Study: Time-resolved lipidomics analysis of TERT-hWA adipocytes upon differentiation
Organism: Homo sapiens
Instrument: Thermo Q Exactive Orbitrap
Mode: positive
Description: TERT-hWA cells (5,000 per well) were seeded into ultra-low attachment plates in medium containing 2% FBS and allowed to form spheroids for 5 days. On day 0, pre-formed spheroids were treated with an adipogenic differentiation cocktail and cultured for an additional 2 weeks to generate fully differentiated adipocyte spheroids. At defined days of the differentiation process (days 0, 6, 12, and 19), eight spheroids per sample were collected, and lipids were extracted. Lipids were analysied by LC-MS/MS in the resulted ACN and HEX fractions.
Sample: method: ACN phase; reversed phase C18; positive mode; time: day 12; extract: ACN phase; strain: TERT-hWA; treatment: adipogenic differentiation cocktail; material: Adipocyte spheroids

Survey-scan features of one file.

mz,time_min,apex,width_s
375.2144,18.89,4.3e4,93
385.2927,18.89,4.0e4,21
672.5269,18.94,5.6e4,66
448.3508,18.94,4.1e4,37
693.8368,18.98,5.3e4,34
352.2338,18.98,5.1e4,162
273.1391,18.98,4.9e4,35
321.2055,18.98,4.8e4,93
279.1937,18.98,4.2e4,27
341.2670,18.98,4.2e4,48
348.2023,18.98,4.1e4,64
326.2543,19.03,4.5e4,40
337.1626,19.07,5.0e4,90
253.1051,19.07,4.6e4,34
318.2280,19.07,4.5e4,106
344.0351,19.11,4.6e4,66
538.1467,19.11,3.7e4,27
310.9133,19.16,6.0e4,801
392.2289,19.16,4.4e4,24
765.5788,19.20,5.4e4,42
328.2485,19.20,5.2e4,101
285.1691,19.20,4.4e4,19
289.1776,19.20,4.3e4,85
318.1188,19.25,4.7e4,42
1042.8030,19.25,4.6e4,13
291.1936,19.25,4.2e4,56
974.8152,19.29,6.5e4,677
300.1811,19.29,5.5e4,122
381.3414,19.29,4.9e4,189
432.9191,19.34,4.4e4,154
470.8128,19.38,4.7e4,114
703.8676,19.38,4.5e4,16
787.8421,19.42,6.5e4,752
463.1315,19.47,4.3e4,24
651.8675,19.51,9.9e4,870
841.6690,19.56,6.3e4,11
514.8764,19.56,6.2e4,709
536.8788,19.56,4.3e4,40
954.7563,19.60,4.6e4,77
544.8926,19.60,4.3e4,48
385.2932,19.60,4.1e4,16
898.7899,19.65,1.3e5,21
700.6286,19.65,1.1e5,19
906.8270,19.65,9.6e4,820
719.8548,19.65,8.2e4,867
851.7112,19.65,7.3e4,32
258.2069,19.65,4.7e4,386
750.5598,19.65,4.4e4,27
330.2642,19.65,4.3e4,50
903.7416,19.69,1.0e5,13
794.7246,19.69,6.5e4,19
846.7567,19.69,5.9e4,13
625.8502,19.69,4.3e4,90
616.8166,19.73,1.0e5,918
799.6801,19.73,5.6e4,21
803.5445,19.73,5.4e4,276
606.7882,19.73,4.3e4,37
489.8769,19.73,4.0e4,19
560.4239,19.73,3.8e4,40
263.1625,19.73,3.7e4,24
321.2405,19.78,4.8e4,45
604.7908,19.78,4.3e4,40
872.7715,19.82,1.1e5,16
877.7271,19.82,1.1e5,19
628.1944,19.82,4.3e4,16
762.8209,19.87,7.5e4,838
830.8088,19.87,5.4e4,220
768.7089,19.87,4.6e4,13
495.8346,19.87,4.3e4,29
368.2925,19.91,5.1e4,32
285.2428,19.91,4.9e4,175
322.2957,19.91,4.0e4,35
446.8884,19.95,8.5e4,881
305.2522,19.95,5.4e4,221
855.8299,19.95,5.0e4,21
402.8250,19.95,4.8e4,207
421.8890,19.95,4.7e4,101
279.1937,19.95,3.7e4,29
838.8395,20.00,1.5e5,846
378.9009,20.00,8.8e4,926
298.2459,20.00,4.5e4,162
264.9287,20.04,9.4e4,913
601.4724,20.04,4.0e4,40
283.9733,20.04,3.8e4,16
336.2386,20.09,5.2e4,19
380.2286,20.09,4.6e4,50
665.4615,20.09,4.3e4,37
392.2288,20.09,3.9e4,37
400.9034,20.13,5.2e4,555
338.2321,20.13,5.2e4,117
538.1646,20.13,5.0e4,50
291.1937,20.13,4.1e4,32
355.2817,20.18,7.5e4,837
420.2602,20.18,5.3e4,236
342.3006,20.18,4.3e4,19
462.1473,20.22,6.0e4,64
300.2538,20.22,5.3e4,66
369.2978,20.22,4.7e4,29
613.1842,20.22,4.4e4,37
367.2100,20.22,3.9e4,24
